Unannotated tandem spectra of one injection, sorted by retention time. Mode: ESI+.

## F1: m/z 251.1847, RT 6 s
> 25 %: m/z 149.0230,59.0498
5–25 %: m/z 194.9404,177.0544,120.0572,101.0598
≤ 5 %: m/z 228.9238,211.0187,205.0157,150.0261,130.9673,119.0812,113.9637,98.9846,90.0268

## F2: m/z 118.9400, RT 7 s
> 25 %: m/z 91.0545,72.9376
5–25 %: m/z 118.9427,102.0134,97.0080,90.9479,78.9976,56.9430
≤ 5 %: m/z 113.9354,100.1125,92.0576,90.0234,79.9565,74.9530,59.9308,59.0498,57.0706

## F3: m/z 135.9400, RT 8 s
> 25 %: m/z 90.9480,89.0600,73.0653,72.9376
5–25 %: m/z 118.9427,74.9533,74.0685,56.9429
≤ 5 %: m/z 117.0910,91.0546,59.0497,55.9349

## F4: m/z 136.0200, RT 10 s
> 25 %: m/z 136.0213,118.9427,90.9481,74.9533,73.0653,72.9377,56.9429
5–25 %: m/z 89.0602,74.0687
≤ 5 %: m/z 134.1740,106.9728,96.0057,59.0494,55.9347

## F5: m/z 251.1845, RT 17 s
> 25 %: m/z 149.0228,59.0498
5–25 %: m/z 194.9407,177.0552,150.0260,120.0567,101.0599,98.9843
≤ 5 %: m/z 235.8357,233.9528,233.1897,231.1528,224.0936,179.0002,163.0744,162.0987,160.8556,95.0855,90.0225,57.0340

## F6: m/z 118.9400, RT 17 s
> 25 %: m/z 91.0545,90.9481,72.9376
5–25 %: m/z 118.9430,102.0133,78.9975,56.9429
≤ 5 %: m/z 113.9348,100.1123,99.0037,97.0080,85.0367,77.0230,73.0654,72.9174,72.9103,59.9309,59.0498,57.0708

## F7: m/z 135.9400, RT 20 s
> 25 %: m/z 90.9480,73.0653
5–25 %: m/z 118.9423,89.0601,74.9532,74.0686,72.9376,56.9429
≤ 5 %: m/z 117.0910,107.0493,95.0494,91.0544,59.0497,55.9351

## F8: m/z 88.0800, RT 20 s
> 25 %: m/z 88.0760,61.0290
5–25 %: m/z 72.0449,70.0657,56.9654

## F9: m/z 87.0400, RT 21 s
> 25 %: m/z 70.0656,56.9654
5–25 %: m/z 72.9374,66.8839

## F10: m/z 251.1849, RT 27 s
> 25 %: m/z 149.0231,59.0498
5–25 %: m/z 194.9410,120.0575,98.9845
≤ 5 %: m/z 233.1902,212.9515,177.0548,162.1001,150.0267,139.8244,130.9669,115.9424,101.0601

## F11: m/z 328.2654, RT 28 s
> 25 %: m/z 264.8717,98.9843,75.0266
5–25 %: m/z 304.2293,282.8818,246.8627,236.8768,218.8680,208.8823,117.0730,93.0369
≤ 5 %: m/z 312.2333,286.2214,226.8940,190.8728,164.8150,148.8108,114.0922,59.9478

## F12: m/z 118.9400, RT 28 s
> 25 %: m/z 91.0545
5–25 %: m/z 102.0132,97.0080,90.9480,78.9974,72.9376
≤ 5 %: m/z 118.9430,101.9402,100.9566,100.1121,94.8821,92.0575,89.8796,79.0543,60.9869,56.9428

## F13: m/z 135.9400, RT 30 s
> 25 %: m/z 73.0653
5–25 %: m/z 118.9425,90.9481,89.0599,74.9533,74.0686,72.9376,56.9427
≤ 5 %: m/z 90.0251,72.9199,59.0498

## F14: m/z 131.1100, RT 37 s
> 25 %: m/z 113.9636,72.9376
5–25 %: m/z 90.9480,88.0044,73.0653
≤ 5 %: m/z 115.9643,113.0597,86.0605,85.0653,75.0265

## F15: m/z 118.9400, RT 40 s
> 25 %: m/z 91.0545
5–25 %: m/z 102.0134,90.9480,78.9975,72.9376
≤ 5 %: m/z 118.9430,115.8497,101.0605,100.1124,97.9407,97.0080,92.0578,82.0195,58.9073,56.9428

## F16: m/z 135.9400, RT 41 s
> 25 %: m/z 73.0653
5–25 %: m/z 118.9427,90.9479,89.0600,74.9532,72.9377,56.9428
≤ 5 %: m/z 90.0245,74.0688,59.0498

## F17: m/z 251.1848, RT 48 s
> 25 %: m/z 149.0229,59.0498
5–25 %: m/z 194.9407,177.0543,120.0570,101.0601,98.9843
≤ 5 %: m/z 230.1174,205.0149,162.1000,150.0269,148.8127,130.9663,113.9363

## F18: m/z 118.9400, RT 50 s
> 25 %: m/z 91.0545,90.9479,72.9376
5–25 %: m/z 118.9427,102.0132,97.0077,78.9975,56.9429
≤ 5 %: m/z 100.1122,100.0758,82.0964,73.0652

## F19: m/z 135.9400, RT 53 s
> 25 %: m/z 73.0653
5–25 %: m/z 90.9481,89.0599,74.9534,74.0688,72.9377,56.9428
≤ 5 %: m/z 118.9431,105.0873,104.8930,85.0384,79.8765,72.9192,59.0498

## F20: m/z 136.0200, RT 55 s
> 25 %: m/z 136.0213,118.9426,90.9480,73.0653,72.9377,56.9430
5–25 %: m/z 89.0600,74.9532,74.0686
≤ 5 %: m/z 117.9594,91.0547,89.9638,81.0704,59.0497,55.9350

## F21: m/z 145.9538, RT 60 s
> 25 %: m/z 128.9505,128.0191,110.0087,100.0244
5–25 %: m/z 114.9714,105.0037,96.9611,86.9931,82.0142,81.0703,68.9827
≤ 5 %: m/z 129.0204,127.1114,111.9638,111.0806,111.0100,110.9111,109.1013,101.0598,100.0761,91.0547,86.0601,84.9604,83.0859,73.0653,72.9377,59.0499,57.0705

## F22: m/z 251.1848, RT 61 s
> 25 %: m/z 232.9241,204.9275,149.0230,59.0497
5–25 %: m/z 233.9250,222.9401,214.9169,194.9424,176.9337,120.0569,101.0597,98.9844,84.9598
≤ 5 %: m/z 186.9223,177.0551,162.0997,158.9273,150.0264,90.0234,81.0701,75.9828,57.0343

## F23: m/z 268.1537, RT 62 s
> 25 %: m/z 232.9270,214.9171,204.9315,186.9224,84.9600
5–25 %: m/z 250.9382,250.9023,249.9025,232.8898,222.9058,206.9105,206.0260,204.8952,195.1014,194.9103,193.9122,192.9112,177.0914,176.9003,149.0233,148.8170,147.0212,135.1675,98.9844,90.0249,59.0494

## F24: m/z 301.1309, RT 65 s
> 25 %: m/z 251.1145,236.9197,233.1068,232.9272,218.9103,216.9505,214.9706,214.9170,186.9227,84.9600
5–25 %: m/z 253.9855,250.9388,237.9071,236.8765,234.9607,232.9827,216.9002,215.0953,208.9271,206.9661,204.9331,190.9152,188.9556,186.1869,163.0276,158.9279,88.9524,72.9186

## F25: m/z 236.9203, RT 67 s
> 25 %: m/z 219.0534,218.9476,217.9514,191.0585,173.0481,84.9601
5–25 %: m/z 209.0689,200.9368,199.9409,165.0430,147.0325
≤ 5 %: m/z 219.0892,218.0329,208.9627,200.0227,197.0114,192.0620,191.0236,190.9524,189.9560,179.0010,163.0275,162.9200,160.9742,159.0651,129.0220,102.9704,56.9655

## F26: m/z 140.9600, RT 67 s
> 25 %: m/z 113.9636,100.0245,82.0142
5–25 %: m/z 112.9670,101.0254,99.9352,95.0858,86.9559,84.9602,72.9377,56.9653,55.9459
≤ 5 %: m/z 131.9746,130.0102,118.0348,117.9461,116.9722,98.9619,96.9722,86.9643,83.0151,81.0706,56.9429

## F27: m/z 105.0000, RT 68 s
> 25 %: m/z 105.0033,86.9930,68.9826
5–25 %: m/z 87.9937,56.9654
≤ 5 %: m/z 100.9911,95.0493,91.0230,86.9561,84.9600,84.0153,76.0180,75.0100,69.9834

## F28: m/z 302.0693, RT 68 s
> 25 %: m/z 234.9610,233.1063,232.9274,218.9103,214.9171,204.9330,186.9230,84.9601
5–25 %: m/z 293.1309,274.9404,256.9299,253.0748,251.1153,250.9385,243.9099,238.8845,237.9082,236.9208,232.9830,216.9505,216.8993,215.0939,214.9720,190.9149,188.9559,159.0642,158.9277,86.9556

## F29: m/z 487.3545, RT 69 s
> 25 %: m/z 232.9274,214.9170
5–25 %: m/z 362.8844,344.8760,250.9386,248.8995,186.9221
≤ 5 %: m/z 455.7306,395.7340,328.8972,293.6842,246.9438,232.9496,230.8907,229.8918,220.9041,218.9111,216.9508,204.9333,158.9275,84.9602

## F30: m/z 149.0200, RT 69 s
> 25 %: m/z 149.0228,84.9600
5–25 %: m/z 131.0187,121.0280,105.0387,73.0653,71.9524
≤ 5 %: m/z 130.9658,130.0164,114.0437,113.9634,112.9907,112.9667,112.0062,103.0241,102.9704,89.9401,88.9528,59.0497,56.9654

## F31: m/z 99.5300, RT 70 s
> 25 %: m/z 79.0183,56.9654
5–25 %: m/z 88.0234,70.0131
≤ 5 %: m/z 82.0141,76.0181,61.0079,59.0498

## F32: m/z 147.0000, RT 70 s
> 25 %: m/z 130.0164,129.0202,128.0190,112.0062,111.0096,110.0087,88.9529,86.9930,84.9601,84.0811,82.0141
5–25 %: m/z 130.0861,128.9505,107.0010,106.0042,105.0034,102.0220,101.0254,100.0245,88.9906,87.9937,87.9560,84.0118,83.0148,72.9376,69.9834,68.9827,56.9655

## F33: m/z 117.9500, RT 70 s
> 25 %: m/z 100.0245,82.0142
5–25 %: m/z 101.0254,100.1123,99.9353,90.9479,83.0149,72.9377,58.9984,56.9655
≤ 5 %: m/z 100.9914,91.0544,75.0265,58.9614,56.9428,55.9460

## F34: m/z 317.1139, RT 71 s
> 25 %: m/z 248.9007,232.9271,214.9170,186.9215,84.9602
5–25 %: m/z 250.9391,248.9548,230.9492,230.8912,204.9330,158.9281
≤ 5 %: m/z 276.9551,252.8936,216.9493,209.2351,196.1496,147.8295,139.1516,57.0758

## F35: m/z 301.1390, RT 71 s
> 25 %: m/z 301.1376,250.9378,236.9207,233.1057,232.9274,218.9102,214.9171,84.9602
5–25 %: m/z 260.8911,254.9313,251.1161,245.0771,237.9095,232.9828,219.8974,218.9476,216.9515,216.9007,215.0945,214.9712,208.9259,206.9662,204.9328,190.9154,188.9555,186.9221,145.0166,88.9533

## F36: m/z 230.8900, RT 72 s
> 25 %: m/z 213.0433,203.1128,191.0584,84.9601
5–25 %: m/z 191.0231,189.0437,163.0269,145.0167,126.9289,120.0700,99.9668

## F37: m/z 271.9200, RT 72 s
> 25 %: m/z 249.9372,248.8997,231.9255,230.9655,230.8899,220.9051,202.8946,192.9099,174.8996,84.9600
5–25 %: m/z 266.9107,253.0751,252.8950,248.9787,248.9381,247.9027,238.9152,232.9283,230.9277,229.8934,224.8984,219.9090,218.9103,216.9141,214.9159,212.9543,210.9210,203.9298

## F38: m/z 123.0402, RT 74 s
> 25 %: m/z 105.0034,86.9931,79.0183,68.9827
5–25 %: m/z 106.0041,88.0235,87.9937,70.0131,56.9655
≤ 5 %: m/z 100.0246,86.9562,84.9601,82.0142,69.9835,61.0080

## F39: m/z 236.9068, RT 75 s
> 25 %: m/z 219.0531,218.9475,217.9512,191.0585,173.0479,84.9601
5–25 %: m/z 219.0896,209.0692,200.9369,199.9421,197.0115,191.0223,179.0017,159.0651,147.0323,90.9769
≤ 5 %: m/z 219.0331,218.0330,207.9687,200.0223,192.0624,190.9526,189.9560,172.9426,165.0434,160.9735,133.0173,56.9655

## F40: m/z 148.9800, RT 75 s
> 25 %: m/z 121.0283,84.9601
5–25 %: m/z 132.1014,131.0185,130.9666,105.0385,89.9399,73.0653,59.0496
≤ 5 %: m/z 130.0163,113.9633,103.0242,93.0335,88.9530,88.0759,87.0442,71.9523

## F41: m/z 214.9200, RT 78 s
> 25 %: m/z 197.0117,179.0006,127.1114,109.1013,84.9601
5–25 %: m/z 198.0998,197.1543,190.9517,173.0122,172.9424,154.9323,141.0001,56.9654

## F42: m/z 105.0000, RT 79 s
> 25 %: m/z 105.0034,86.9931,68.9827,60.0814
5–25 %: m/z 95.0493,87.9935,84.0153,61.0848,56.9654
≤ 5 %: m/z 84.9599,77.0391,69.9834,58.0658

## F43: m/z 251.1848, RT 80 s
> 25 %: m/z 232.9272,214.9169,204.9324,186.9221,84.9601
5–25 %: m/z 222.9421,205.0745,176.9371,158.9273,149.0230,120.0566,59.0499
≤ 5 %: m/z 215.9202,194.9437

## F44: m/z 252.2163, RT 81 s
> 25 %: m/z 234.9621,216.9507,149.0227,59.0497
5–25 %: m/z 234.9261,233.9268,216.9171,205.9273,198.9406,170.9472,155.0513,150.0266,146.1919,120.0569,101.0595,98.9844,84.9598
≤ 5 %: m/z 51.0679

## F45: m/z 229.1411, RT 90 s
> 25 %: m/z 223.8582,186.9688,183.1390,172.0481,142.0859,134.9579,127.0394,113.9639,109.1008,107.0863,97.0287,95.0859,90.0246,85.0289,79.9597,70.0656,69.0340,66.0495,61.9151

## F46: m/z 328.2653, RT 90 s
> 25 %: m/z 98.9843,75.0266
5–25 %: m/z 117.0732,93.0370
≤ 5 %: m/z 304.2302,280.7745,259.2826,208.9942,206.9946,191.0388,174.9920,148.0598,72.9197

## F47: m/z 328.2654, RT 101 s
> 25 %: m/z 98.9844,75.0265
5–25 %: m/z 282.8834,264.8728,246.8611,236.8777,208.8834,117.0730,93.0366,89.0601
≤ 5 %: m/z 304.2311,286.2184,254.8870,226.8949,133.0855

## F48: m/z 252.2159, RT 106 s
> 25 %: m/z 212.0370,150.0264,149.0230,59.0497
5–25 %: m/z 230.0473,224.9267,182.0879,128.8976,120.0570,113.9636,101.0600,73.0652
≤ 5 %: m/z 69.9219,57.9337

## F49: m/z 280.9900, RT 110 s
> 25 %: m/z 186.9685,174.9685,150.0265,149.0231
5–25 %: m/z 252.9998,234.9890,220.9741,216.9797,202.9633,198.9685,160.9531,151.0283,132.9581,58.0738,57.0707
≤ 5 %: m/z 253.8819,158.9735

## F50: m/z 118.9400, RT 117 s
> 25 %: m/z 91.0546,72.9376
5–25 %: m/z 118.9431,90.9479
≤ 5 %: m/z 100.1122,93.0051,73.0653,72.0812,59.0499,57.0705,56.9653,55.0548

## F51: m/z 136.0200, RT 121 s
> 25 %: m/z 136.0211,90.9479,73.0652,72.9376,56.9428
5–25 %: m/z 118.9427,89.0600,74.9532,74.0686
≤ 5 %: m/z 123.0800,87.9228,62.0172

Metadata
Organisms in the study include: Bacteria, Fungi
Mass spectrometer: Q Exactive Plus
Preparation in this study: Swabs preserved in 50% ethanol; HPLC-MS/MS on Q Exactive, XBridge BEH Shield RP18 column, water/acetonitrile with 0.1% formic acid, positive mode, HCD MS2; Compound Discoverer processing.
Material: building material coupon swab
Setting: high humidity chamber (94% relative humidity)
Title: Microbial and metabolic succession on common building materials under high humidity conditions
